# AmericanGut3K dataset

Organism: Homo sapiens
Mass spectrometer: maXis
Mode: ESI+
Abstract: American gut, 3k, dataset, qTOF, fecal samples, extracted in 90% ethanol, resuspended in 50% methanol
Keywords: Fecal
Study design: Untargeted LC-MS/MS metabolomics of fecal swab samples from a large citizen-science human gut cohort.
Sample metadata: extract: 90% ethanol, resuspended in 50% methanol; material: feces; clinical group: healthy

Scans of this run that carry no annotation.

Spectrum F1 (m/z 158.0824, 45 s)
strong (>30%): 106.992 158.081
medium (5-30%): 82.013 95.048 97.005 112.061 112.077 116.978 117.939 117.988 125.001 127.008 128.949 131.996 133.067 141.094
weak (<5%): 84.043 135.972

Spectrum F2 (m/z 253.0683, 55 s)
strong (>30%): 253.069
medium (5-30%): 81.071 104.109 130.078 132.109 133.087 154.031 212.940 213.030 213.056 230.932 246.931 248.999

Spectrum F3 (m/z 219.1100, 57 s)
strong (>30%): 217.105 219.110
medium (5-30%): 90.058 90.089 103.025 116.032 132.100 135.048 200.858 212.980 214.930

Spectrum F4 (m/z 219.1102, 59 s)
strong (>30%): 217.107 219.110
medium (5-30%): 124.081 159.109 162.006 162.998 172.102 176.930 177.010 177.084 181.976 194.941 196.939 202.104 212.959 215.868 217.072

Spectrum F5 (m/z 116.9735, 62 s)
strong (>30%): 92.947 102.054 115.055

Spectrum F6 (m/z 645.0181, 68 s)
strong (>30%): 234.929 312.255 331.222 333.164 359.126 422.773 428.836 518.875 544.982 549.125 594.596 616.900 645.021
medium (5-30%): 406.906 528.037

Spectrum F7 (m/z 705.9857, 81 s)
strong (>30%): 644.006
medium (5-30%): 254.929 340.966 344.926 372.417 372.895 466.818 527.032 547.318 590.518 598.117 602.054 618.659 628.799 643.940 645.001 648.938
weak (<5%): 288.081

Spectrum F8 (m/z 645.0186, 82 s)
strong (>30%): 77.884 410.818 598.961 645.023
medium (5-30%): 250.948 405.100 474.774 479.853 486.812 502.995 582.027 592.907 597.884

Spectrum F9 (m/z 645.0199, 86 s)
strong (>30%): 218.943 355.093 358.821 364.966 456.728 463.874 503.985 530.779 564.062 623.092 626.974 627.222

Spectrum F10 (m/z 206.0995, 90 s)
strong (>30%): 146.059 188.073
medium (5-30%): 118.066 128.936 144.082 167.022 170.062 181.011 181.953 188.039 189.068
weak (<5%): 114.971 130.066 201.029

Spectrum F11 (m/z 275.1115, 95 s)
strong (>30%): 275.113
medium (5-30%): 119.052 196.119 201.042 216.946 221.152 229.925 230.868 237.953 241.921 258.110 258.717 259.127

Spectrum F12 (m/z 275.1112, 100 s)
strong (>30%): 275.111
medium (5-30%): 201.051 238.031 259.118
weak (<5%): 191.164 210.954 243.019 248.938

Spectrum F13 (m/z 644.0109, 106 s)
strong (>30%): 644.014
medium (5-30%): 161.019 316.144 325.117 378.382 442.758 477.170 503.970 515.592 551.941 574.496 608.890 619.978 635.085
weak (<5%): 176.067 389.924 443.116 607.243

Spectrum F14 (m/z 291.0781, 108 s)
strong (>30%): 289.089
medium (5-30%): 120.069 151.031 159.034 164.097 172.023 175.028 177.050 177.159 211.092 213.062 222.035 223.047 233.069 242.916 265.090 282.875 289.126

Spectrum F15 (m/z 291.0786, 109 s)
strong (>30%): 289.090 291.081
medium (5-30%): 160.992 166.066 169.088 181.040 184.947 195.057 203.063 205.048 207.056 221.072 236.088 249.048 250.298 251.084 266.934 273.087

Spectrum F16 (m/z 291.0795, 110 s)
strong (>30%): 289.092 291.080
medium (5-30%): 97.066 107.048 141.001 163.033 169.046 177.046 192.904 195.051 207.055 230.964 231.085 233.066 247.091 256.057 268.009 269.127

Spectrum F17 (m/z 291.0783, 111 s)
strong (>30%): 289.090 291.080
medium (5-30%): 85.066 104.902 107.054 131.081 135.079 140.073 148.058 151.102 173.090 177.042 201.069 207.053 247.091 259.004 265.105 276.034

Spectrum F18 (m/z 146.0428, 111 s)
strong (>30%): 126.045 146.042
medium (5-30%): 82.017 116.997 117.041 122.017 122.041 124.017 129.037 133.035 135.049 142.043
weak (<5%): 115.004

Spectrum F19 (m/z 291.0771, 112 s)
strong (>30%): 289.091
medium (5-30%): 177.042 219.000 221.069
weak (<5%): 115.009 131.055 131.974 148.039 148.056 160.069 175.024 185.964 195.056 231.084 233.080 251.081 257.051 263.031

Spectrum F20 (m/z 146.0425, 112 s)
strong (>30%): 126.045 133.035 135.046
medium (5-30%): 95.025 113.037 114.974 117.039 119.004 122.018 124.013 128.053 133.016 140.030

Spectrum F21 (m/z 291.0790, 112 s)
strong (>30%): 289.091 291.080
medium (5-30%): 151.032 179.003 190.147 221.071 231.083 243.173 251.085 265.098 285.014
weak (<5%): 95.085 151.095 154.039 189.073 192.030 236.984 239.079

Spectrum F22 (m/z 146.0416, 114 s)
strong (>30%): 113.032 126.046 146.043
medium (5-30%): 100.026 116.028 119.042 122.020 130.048 133.001 135.050 142.044

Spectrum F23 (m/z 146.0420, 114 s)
strong (>30%): 146.043
medium (5-30%): 84.957 86.974 97.028 104.989 113.039 116.005 122.019 122.040 123.021 124.013 126.048 128.044 128.070 129.031 132.999 135.047 143.054

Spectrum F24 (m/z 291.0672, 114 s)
strong (>30%): 289.092
medium (5-30%): 132.072 141.001 143.003 159.037 177.040 177.079 188.106 191.024 219.920 221.077 225.070 228.896 232.987 239.089 248.118 250.074 265.089

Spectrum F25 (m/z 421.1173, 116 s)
strong (>30%): 85.103 97.036 99.058 163.089 190.988 197.936 219.023 239.150 240.081 251.853 263.056 276.065 292.117 305.015 310.880 318.894 323.014 327.143

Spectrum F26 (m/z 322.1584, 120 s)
strong (>30%): 303.142
medium (5-30%): 280.174 304.146
weak (<5%): 129.067 136.047 151.017 159.977 188.072 188.999 207.040 220.067 232.063 303.222 305.151 317.073 320.134

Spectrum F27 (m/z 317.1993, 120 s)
strong (>30%): 87.046 175.096 263.152
medium (5-30%): 89.060 113.065 131.072 172.133 218.049 227.025 236.078 255.232 263.059 263.121 264.157 274.917 281.165 281.939 315.188

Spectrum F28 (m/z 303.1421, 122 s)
strong (>30%): 303.141
medium (5-30%): 95.049 113.067 173.081 187.147 194.085 213.013 217.103 231.149 249.098 257.926 268.704 269.070 273.093 283.070 286.131 293.921 299.032

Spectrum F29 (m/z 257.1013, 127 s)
strong (>30%): 257.101
medium (5-30%): 99.042 140.006 147.982 157.014 171.013 171.038 177.112 197.118 217.039 223.022 230.077 230.137 239.113 239.148 244.021 251.020 252.968

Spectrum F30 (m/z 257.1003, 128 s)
strong (>30%): 257.101
medium (5-30%): 89.060 131.049 133.088 139.038 175.154 177.103 192.907 199.026 201.925 212.037 214.910 217.018 240.159 243.903
weak (<5%): 151.078 216.055 253.038

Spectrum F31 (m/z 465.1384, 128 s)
strong (>30%): 465.140
medium (5-30%): 89.061 202.045 233.149 347.163 371.137 434.458
weak (<5%): 151.036 175.012 193.066 226.077 230.040 247.887 268.095 323.084 333.017 347.125 449.033

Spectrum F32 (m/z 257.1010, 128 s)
strong (>30%): 257.099
medium (5-30%): 239.155
weak (<5%): 120.085 121.078 139.913 140.068 150.138 160.937 183.022 189.020 191.021 192.939 217.040 223.049 234.950 240.152 241.159 253.043

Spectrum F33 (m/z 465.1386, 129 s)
strong (>30%): 465.136
medium (5-30%): 225.034 225.097 393.203 401.015 421.208 463.128
weak (<5%): 149.062 173.129 197.095 213.015 219.143 237.070 315.272 338.117 371.174 384.868 419.054

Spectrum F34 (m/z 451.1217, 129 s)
strong (>30%): 451.120
medium (5-30%): 84.084 197.092 233.031 257.011 263.063 322.082 326.651 331.175 337.110 341.247 353.093 389.397 393.050 397.144 404.235 412.150 449.160

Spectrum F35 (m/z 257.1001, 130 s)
strong (>30%): 257.103
medium (5-30%): 107.053 140.071 167.144 171.011 173.090 175.994 235.051 239.139 252.945

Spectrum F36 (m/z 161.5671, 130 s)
strong (>30%): 100.993 126.046 139.052 148.058
medium (5-30%): 91.024 99.048 100.029 101.995 113.030 135.044 139.983 145.017 146.873

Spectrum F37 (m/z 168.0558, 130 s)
strong (>30%): 168.056
medium (5-30%): 84.961 117.040 126.043 139.053 143.998 148.056
weak (<5%): 113.036 114.968 115.010 123.010 127.018 133.030 142.070 144.972 147.038 151.096 162.013

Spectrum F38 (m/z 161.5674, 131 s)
strong (>30%): 126.044 135.049 139.055 148.057
medium (5-30%): 113.042 118.119 119.005 127.006 140.053 145.015
weak (<5%): 110.023

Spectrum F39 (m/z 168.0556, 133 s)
strong (>30%): 168.055
medium (5-30%): 84.962 126.046 139.052 148.057
weak (<5%): 91.023 114.965 124.984 125.093 133.031 135.051 136.050 143.998 146.040 149.036 155.031 155.047 163.027

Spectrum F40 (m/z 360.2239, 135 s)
strong (>30%): 87.045 117.095 131.073 307.178
medium (5-30%): 89.061 124.090 131.990 140.119 177.113 215.136 219.123 222.032 226.082 237.139 263.144 325.191 358.084 360.226

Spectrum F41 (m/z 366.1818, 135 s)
strong (>30%): 347.170 366.185
medium (5-30%): 115.050 133.092 138.986 145.084 150.061 170.791 219.079 252.051 286.022 319.000 321.121 348.175
weak (<5%): 211.098 230.997 265.058 318.914

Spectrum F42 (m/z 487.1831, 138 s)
strong (>30%): 393.211 423.219 487.184
medium (5-30%): 145.099 204.078 231.101 233.069 253.093 300.085 349.181 387.199 393.169 394.214 409.105 420.762 426.493 434.746 484.190

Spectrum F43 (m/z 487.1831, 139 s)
strong (>30%): 393.211 487.190
medium (5-30%): 89.051 104.093 189.044 233.070 248.063 287.165 317.018 331.003 355.064 379.015 394.220 409.176 421.896 423.215 459.984 484.217

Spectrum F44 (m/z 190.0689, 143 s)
strong (>30%): 190.069
medium (5-30%): 126.045 139.052 148.057 161.066
weak (<5%): 104.030 117.042 146.023 146.061 161.178 162.067 163.023 167.039 168.054 175.034 181.036 181.085 187.027

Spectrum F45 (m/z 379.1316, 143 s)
strong (>30%): 377.142 379.131
medium (5-30%): 277.096 319.136
weak (<5%): 145.017 189.046 207.058 221.074 233.074 251.080 278.101 291.120 319.097 320.142 321.127

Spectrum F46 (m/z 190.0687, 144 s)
strong (>30%): 161.066 190.069
medium (5-30%): 126.044 139.055 145.018
weak (<5%): 115.056 118.067 128.051 129.032 130.040 146.043 148.057 163.029 163.062 168.054 168.950 181.041 187.031

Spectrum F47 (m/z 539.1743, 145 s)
strong (>30%): 539.176
medium (5-30%): 419.227 505.515 522.292 537.205
weak (<5%): 81.035 120.089 247.047 258.085 295.997 338.946 340.729 380.192 391.200 442.653 448.971 449.935 526.260

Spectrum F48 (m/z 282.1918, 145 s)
strong (>30%): 282.193
medium (5-30%): 89.029 89.061 120.084 121.102 131.073 133.085 134.087 139.041 159.036 177.112 179.045 195.114 256.900 263.170 265.173 266.166 278.076

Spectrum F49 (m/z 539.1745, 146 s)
strong (>30%): 539.176
medium (5-30%): 419.226
weak (<5%): 133.085 163.059 244.973 311.384 314.099 375.200 391.140 414.059 419.185 437.237 438.238 439.255 476.209 495.979 507.994 537.200

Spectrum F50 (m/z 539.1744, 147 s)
strong (>30%): 539.176
medium (5-30%): 287.148 419.223 437.238 537.256
weak (<5%): 135.120 205.100 279.033 305.157 328.182 367.933 368.956 377.266 420.222 439.247 479.125 537.162 537.203

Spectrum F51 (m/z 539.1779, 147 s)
strong (>30%): 539.175
medium (5-30%): 239.087 338.222 385.974 393.221 401.107 419.222 429.956 477.256 507.664 523.245
weak (<5%): 127.850 227.179 269.119 330.678 419.400 460.302 537.169

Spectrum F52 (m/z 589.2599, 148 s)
strong (>30%): 481.267 589.254
medium (5-30%): 241.075 244.120 251.181 261.129 279.115 307.225 337.161 341.157 365.978 395.105 440.171 476.241 482.249 538.615 573.356 587.228

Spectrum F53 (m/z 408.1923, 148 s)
strong (>30%): 408.191
medium (5-30%): 262.220 275.106 276.117 288.754 305.155 319.140 363.170
weak (<5%): 159.065 183.086 261.124 264.145 285.050 320.072 334.381 335.219 340.295 347.151

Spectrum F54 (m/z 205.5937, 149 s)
strong (>30%): 161.065 183.078
medium (5-30%): 100.990 126.047 139.051 145.018 148.058 153.896 160.053 161.015 163.028 181.038 189.048 191.016
weak (<5%): 124.993 152.054 174.073 184.085

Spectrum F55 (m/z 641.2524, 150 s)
strong (>30%): 371.229
medium (5-30%): 89.061 133.088 156.013 177.113 271.031 327.202 372.233
weak (<5%): 221.143 373.233

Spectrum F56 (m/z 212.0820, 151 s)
strong (>30%): 212.082
medium (5-30%): 126.045 139.053 148.058 161.067 183.080
weak (<5%): 133.021 145.021 146.040 152.062 159.051 163.029 168.055 174.073 181.038 184.079 190.068 195.056

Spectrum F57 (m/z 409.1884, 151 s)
strong (>30%): 407.189
medium (5-30%): 349.184 409.191

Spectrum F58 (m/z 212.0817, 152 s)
strong (>30%): 212.082
medium (5-30%): 139.054 161.067 163.028 183.079 190.068
weak (<5%): 107.049 126.042 142.883 146.046 148.057 151.093 152.063 155.049 168.056 174.075 181.042 207.051

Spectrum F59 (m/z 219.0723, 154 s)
strong (>30%): 219.071
medium (5-30%): 139.054 146.043 155.045 159.050 161.050 164.033 168.058 172.075 173.071 174.131 182.093 183.079 190.069 194.945 201.107 207.054 214.004

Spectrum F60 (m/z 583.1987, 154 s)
strong (>30%): 583.199
medium (5-30%): 143.093 160.082 189.044 228.092 232.963 239.083 284.794 359.083 371.009 415.906 461.152 481.258 483.284 490.083 521.103 567.273 568.333
